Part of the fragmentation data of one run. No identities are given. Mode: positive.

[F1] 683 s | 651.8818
158.9656	32
175.9555	19
200.9552	25
202.9932	17
226.9515	100
242.9654	23
243.9446	35
276.2621	17
310.9265	19
311.9291	29
319.2713	18
353.2550	19
649.4543	17
649.5304	19

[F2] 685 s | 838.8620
226.9494	83
293.1920	14
294.9402	23
336.9139	14
337.1528	16
352.9034	14
362.9239	84
363.9345	20
430.9130	100
498.8987	27
499.9173	16
504.8516	17
506.8434	15
566.8864	34

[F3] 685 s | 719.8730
158.9643	39
175.9529	20
200.9549	30
226.9499	100
243.9410	28
310.9333	31
318.8980	18
319.2108	18
362.9271	31
378.9099	34
380.9562	22
420.8831	18
563.3947	21
717.5033	27

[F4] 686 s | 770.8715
134.9993	6
158.9645	16
184.0744	16
216.9217	16
226.9511	100
227.9566	10
277.9439	7
294.9367	8
295.9234	7
362.9215	31
364.9329	7
430.9195	10
498.8958	10
647.5562	7

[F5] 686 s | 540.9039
129.9879	18
134.9974	10
150.1261	10
162.9418	11
200.9503	100
201.9511	10
202.9555	10
226.9505	17
287.3151	10
299.1158	10
315.1795	9
337.1808	12
404.2013	9
456.8341	12

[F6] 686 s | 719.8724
158.9709	17
174.9531	17
216.1193	21
226.9507	100
242.9581	14
243.9462	17
310.8943	14
311.9483	15
362.9227	14
378.8407	17
378.9259	15
390.8850	16
515.7561	15
717.6605	14

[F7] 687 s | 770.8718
158.9632	18
177.1350	8
200.9494	12
226.9521	100
242.9283	8
274.9539	8
294.9389	21
337.0106	8
362.9262	44
363.9315	12
420.4112	8
430.9182	44
430.9637	11
498.9065	9

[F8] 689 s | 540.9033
129.9973	15
164.0806	23
200.8080	19
200.9529	100
202.9570	16
226.9543	14
232.9280	16
265.9609	17
267.1599	19
298.2650	21
307.1533	19
318.1639	15
427.2505	17
510.8497	19

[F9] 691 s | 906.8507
158.9642	23
226.9529	100
234.8147	13
247.0466	14
294.9355	17
362.9250	58
363.9472	14
430.9142	72
432.9249	21
498.9041	53
499.9236	14
500.9053	15
566.8835	40
812.8636	15

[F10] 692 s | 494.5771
140.9611	11
144.9803	14
158.9637	21
162.9987	10
216.9298	10
226.9525	11
242.2839	13
307.2296	10
351.2126	11
357.1553	14
358.1426	13
385.1755	12
475.0073	10
494.5698	100

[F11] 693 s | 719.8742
158.9634	21
175.9528	11
226.9503	100
243.9394	15
294.9366	15
301.2029	12
310.9318	20
325.0400	13
352.8921	9
355.2063	9
379.9181	14
382.7061	9
472.3033	12
489.3747	10

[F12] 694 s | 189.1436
116.0641	10
120.0755	13
121.1027	10
134.0952	100
145.0842	10
148.1095	14
149.1198	55
150.1234	39
158.1012	13
159.0889	12
160.1120	13
173.1000	10
174.1230	12
176.0927	10

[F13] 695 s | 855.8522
150.1193	19
226.9505	100
243.9418	19
294.9403	22
378.9013	22
380.9406	23
430.9196	45
446.8940	29
447.9023	34
472.8993	30
514.8954	21
515.8859	29
582.8972	26
853.7437	19

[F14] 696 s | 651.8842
107.9643	19
158.9630	18
174.9351	24
226.9510	100
227.9528	19
243.9365	32
255.0550	19
294.9478	29
311.9309	34
340.3649	18
394.8782	18
533.3328	20
576.3830	19
648.5459	23

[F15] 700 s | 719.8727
158.9626	29
200.9494	33
206.9127	25
226.9490	100
228.9493	17
243.9446	30
253.9779	17
294.9442	36
310.9364	17
359.1392	17
363.0951	17
379.9134	23
430.9162	34
469.9129	17

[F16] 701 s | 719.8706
158.9623	14
197.9738	18
226.9494	100
242.9365	26
243.9416	25
311.9320	25
355.2690	15
362.9120	27
371.2751	19
379.9146	13
394.7230	14
394.9128	13
446.9013	15
536.8533	16

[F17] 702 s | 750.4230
200.9485	13
226.9504	25
255.9355	13
294.9325	21
396.9125	14
403.2977	12
430.9041	17
488.8802	13
547.8840	13
709.3754	100
710.3811	38
711.3672	53
712.3756	34
747.6317	12

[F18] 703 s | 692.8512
127.0793	19
158.9608	38
200.9531	54
216.9225	51
218.9173	25
226.9553	100
227.9620	15
305.1672	16
311.2781	16
336.9262	25
362.9258	25
404.9193	16
420.8875	27
472.9048	17

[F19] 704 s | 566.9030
90.9734	6
158.9645	51
159.9666	6
176.9740	5
193.1964	5
208.9461	5
219.0920	6
223.0987	7
226.9529	100
227.9557	6
233.9589	6
294.9358	11
298.9254	7
361.3290	5

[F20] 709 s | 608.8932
135.0033	15
198.9807	10
200.9528	100
226.9510	26
227.9540	9
268.9366	11
270.9721	13
294.9387	8
333.9440	9
336.9277	10
378.9060	9
394.3045	8
404.9026	8
518.8350	8

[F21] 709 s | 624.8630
107.9724	14
158.9706	17
174.9350	14
200.9491	24
216.9231	27
217.1068	15
226.9512	100
231.0625	15
277.8847	15
311.1827	13
321.2116	14
340.3535	14
354.8982	14
382.8962	13

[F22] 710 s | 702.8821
56.0850	6
158.9626	16
189.1667	5
226.9507	100
227.9595	9
294.9359	27
295.9308	5
340.2872	6
345.1663	6
354.9055	6
362.9241	15
405.3349	5
430.9096	10
498.9034	6

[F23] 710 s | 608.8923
104.9905	13
116.0510	14
134.9996	26
158.9679	13
197.9712	29
200.9529	100
226.9500	16
292.8710	12
316.1841	12
336.9258	29
474.2896	16
492.8490	12
574.4868	15
605.4062	12

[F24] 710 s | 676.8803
140.1464	12
197.9706	13
200.9515	100
201.9533	21
226.9480	28
227.9629	12
238.9486	11
265.9613	14
270.9756	12
336.9318	30
404.9169	17
476.1898	11
559.4792	11
660.0087	15

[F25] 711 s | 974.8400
226.9525	83
322.9284	24
342.8720	27
354.8820	24
362.9261	39
430.9125	100
478.8543	23
498.9028	69
566.8848	93
570.8638	28
572.4929	22
634.8642	43
702.8550	66
770.8502	33

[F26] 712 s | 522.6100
111.1152	68
158.9624	94
211.0900	100
233.1203	74
240.9147	62
248.8811	65
251.0838	71
271.3210	70
294.1965	64
307.1435	77
353.1931	83
385.1818	70
386.1926	61
520.5835	67

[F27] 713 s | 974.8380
158.9651	30
167.0677	21
226.9505	75
228.9522	19
294.9350	43
362.9227	21
430.9100	100
439.8858	19
498.9003	37
566.8851	24
567.8886	34
634.8616	37
634.9032	27
770.8563	29

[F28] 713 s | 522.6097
146.1054	75
154.1023	61
179.0623	61
195.1222	69
209.0941	100
226.9540	60
275.1340	70
293.2078	61
307.1369	61
365.1038	68
451.3505	64
452.2219	56
456.2301	71
478.2628	56

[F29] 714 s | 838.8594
200.9544	17
226.9535	100
227.9580	17
294.9419	16
326.9129	12
362.9267	70
424.3957	12
430.9121	62
472.9077	12
498.9055	26
499.9051	18
566.8943	26
634.8757	12
770.8752	20

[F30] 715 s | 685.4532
148.9321	53
172.1122	54
226.9482	44
275.8989	51
347.1998	46
352.8926	44
378.9438	54
421.2447	45
441.2129	48
468.7560	49
511.2675	52
595.5484	49
625.8766	45
683.6279	100

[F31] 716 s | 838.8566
158.9632	19
173.0779	52
226.9512	88
294.9393	30
306.8900	15
362.9252	65
363.0465	11
430.9134	100
432.8998	12
453.0656	14
498.9011	38
702.8521	12
703.3444	14
771.6850	12

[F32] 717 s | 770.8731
125.0074	10
158.9618	29
184.0709	23
200.9669	10
226.9492	100
228.9580	11
294.9391	11
310.8272	9
352.8940	15
361.0080	11
362.9257	63
430.9086	60
440.1483	9
685.4256	11

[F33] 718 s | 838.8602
158.9623	14
173.0766	77
173.1359	10
226.9498	100
294.9381	49
337.9445	9
362.9259	37
430.9106	80
431.9087	11
434.9157	12
498.8964	32
566.8779	15
771.6317	10
816.0381	10

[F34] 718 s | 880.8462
132.9902	6
135.0037	7
216.1014	9
217.1012	100
218.1089	13
219.1077	9
226.9500	16
294.9385	7
312.0108	7
362.9186	12
402.9693	8
472.8894	10
608.8689	7
744.8485	12

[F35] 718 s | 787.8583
122.0940	20
123.0957	27
150.1283	19
158.9636	36
184.0714	26
200.9531	31
226.9494	100
243.9404	48
265.9683	21
294.9311	20
311.9194	29
378.9065	31
447.9041	32
785.7440	26

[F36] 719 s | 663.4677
189.0468	15
200.9469	19
226.2032	14
226.9515	22
255.0013	14
352.2496	15
439.2028	14
495.2663	64
496.2766	14
551.3243	100
552.3292	26
607.3877	80
608.3984	43
661.5097	15

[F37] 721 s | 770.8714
158.9634	21
184.0732	13
216.9128	7
226.9496	100
265.9685	8
294.9408	29
305.8686	6
361.3223	7
362.9257	28
378.9129	9
380.9623	6
417.2159	6
430.9138	17
528.8363	6

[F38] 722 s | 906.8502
226.9516	33
240.1940	25
241.2015	32
294.9373	29
362.9276	88
430.9113	100
431.9171	26
453.8427	17
474.9592	18
498.8948	72
500.9013	18
566.8867	34
615.8239	16
748.5485	17

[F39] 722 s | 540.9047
129.9844	19
132.9830	17
135.0023	17
158.9604	22
197.9756	16
199.9774	16
200.9497	100
226.9516	37
228.9574	20
265.9530	14
310.9212	20
338.9322	16
382.1934	15
538.5836	15

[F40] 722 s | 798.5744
120.0790	9
136.1101	100
137.1147	16
158.9630	8
202.9887	11
226.9508	17
310.9212	9
379.2151	8
479.1800	8
566.9150	9
596.8982	9
685.4500	9
750.6462	8
761.9756	10

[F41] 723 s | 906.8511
158.9611	22
226.9495	83
294.9391	28
362.9253	22
363.9259	16
364.9329	23
430.9139	100
431.9149	21
432.9348	15
498.8956	23
566.8866	29
567.8749	14
776.8115	16
838.8232	14

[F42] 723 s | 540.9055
129.9850	12
135.0039	15
158.9633	18
200.9509	100
204.0486	13
207.0960	13
226.9504	36
267.1287	14
270.9727	11
301.2088	11
336.9177	12
351.2478	11
396.2664	12
538.3343	12

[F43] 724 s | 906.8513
226.9511	64
240.1840	14
287.0761	17
294.9336	18
362.9267	81
363.9381	15
378.9176	14
394.2137	17
430.9151	100
498.8963	57
499.8925	14
566.9609	14
634.8503	37
634.8825	15

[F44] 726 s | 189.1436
106.9019	11
121.0895	14
134.0956	100
135.1008	29
145.0805	11
146.0940	12
148.1133	16
149.1186	75
150.1223	11
159.1069	15
162.1313	13
173.1053	13
175.1316	13
187.1196	11

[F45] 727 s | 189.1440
107.0809	10
133.0733	9
134.0961	100
135.0943	23
135.9284	10
147.1033	10
148.1116	16
149.1208	58
159.1022	21
171.0869	12
172.1091	11
174.1077	11
174.1241	9
175.1377	10

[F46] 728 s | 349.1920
129.8354	25
163.0767	91
218.1049	81
230.0643	78
233.0634	100
241.0607	75
247.2364	33
280.1485	55
291.1673	45
347.1723	51

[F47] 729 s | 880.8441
169.1915	19
217.1078	38
226.9509	100
243.9330	21
265.9599	26
336.9335	43
362.9222	35
404.9098	26
447.9083	23
472.8958	40
548.8573	19
574.8243	21
608.8846	19
819.1627	19

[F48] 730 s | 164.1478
91.0568	5
107.0715	8
120.0784	24
121.0879	9
122.0806	4
123.0964	5
124.9582	5
131.0759	5
134.0957	70
135.1032	100
136.1070	15
138.0918	4
148.1101	15
149.1186	38

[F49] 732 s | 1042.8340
158.9617	23
226.9496	36
294.9364	23
430.9114	41
498.9010	33
515.7891	18
537.8924	18
560.5206	16
566.8860	100
634.8616	32
702.8596	38
770.8361	20
838.8318	19
932.9868	19

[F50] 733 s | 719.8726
134.9961	17
158.9620	27
174.9362	14
200.9471	16
226.9495	100
232.8975	12
310.9174	17
336.9272	12
378.9033	24
378.9329	13
379.9164	13
594.8029	12
663.4389	13
677.1392	13

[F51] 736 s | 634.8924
150.1286	4
158.9628	10
200.9497	4
226.9514	100
227.9496	5
279.1764	4
294.9384	16
298.9096	4
323.1581	4
331.1130	4
352.8986	4
362.9254	11
437.1857	4
491.2816	4

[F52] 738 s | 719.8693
129.9904	15
158.9673	16
174.9411	15
197.9723	15
226.9515	100
243.9407	53
362.9230	31
379.9132	19
395.9228	19
430.9027	23
481.0559	16
514.8741	16
515.0955	15
530.8513	17

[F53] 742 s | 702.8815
158.9618	19
204.1828	4
226.8769	5
226.9169	4
226.9502	100
226.9910	6
227.9552	5
251.1196	4
294.9400	23
362.9276	25
363.9268	7
401.3707	4
430.9122	11
559.8898	4

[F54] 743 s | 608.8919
107.9684	14
130.9879	13
132.9885	15
135.0014	13
158.9639	15
198.9753	15
200.9526	100
226.9527	13
265.9532	14
270.9766	13
295.1852	16
336.9215	57
337.9313	15
538.2989	13

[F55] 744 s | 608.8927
107.9684	11
109.0630	8
200.9525	100
202.9844	7
226.9504	26
237.1159	7
239.1428	8
269.9634	7
336.9254	7
404.9090	7
420.8756	8
537.1310	8
572.3192	9
576.3876	7

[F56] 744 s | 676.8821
135.0020	10
135.0390	10
158.9630	24
179.1161	10
200.9516	100
201.9532	11
227.9467	12
243.9431	12
268.9422	19
268.9670	11
270.9724	13
336.9287	41
375.9382	14
393.2962	14

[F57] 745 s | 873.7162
158.9656	37
200.9565	16
226.9507	100
294.9402	31
328.9262	15
336.9302	34
362.9261	38
374.3539	16
430.9102	46
462.8726	22
463.8723	16
472.9086	22
562.9877	17
771.8679	16

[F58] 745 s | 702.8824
158.9625	21
226.9504	100
227.9555	7
228.9551	9
294.9381	21
295.9719	4
298.9031	5
362.9239	26
363.9344	6
371.1262	5
398.1353	4
430.9108	9
474.8796	5
556.8889	5

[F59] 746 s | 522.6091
134.9996	69
158.9599	58
181.0804	69
270.3133	46
270.9713	72
298.9203	53
320.8551	100
381.1848	61
385.1740	58
413.2509	63
437.2570	43
441.1400	48
463.2550	45
519.3521	50

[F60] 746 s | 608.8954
129.9829	9
158.9672	14
174.9403	7
200.9511	100
201.2583	8
201.9744	9
202.9531	7
226.9515	19
268.9375	7
294.9456	7
309.1674	8
336.9275	7
362.9196	8
576.8939	9

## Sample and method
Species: Acropora yongei
Mass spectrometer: maXis
Method: C18 UPLC, positive ESI, maXis Q-TOF
Extract: 70% methanol
Material: coral tissue extract
Study: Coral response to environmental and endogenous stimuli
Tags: coral, bleaching, growth, ontogeny
Accession: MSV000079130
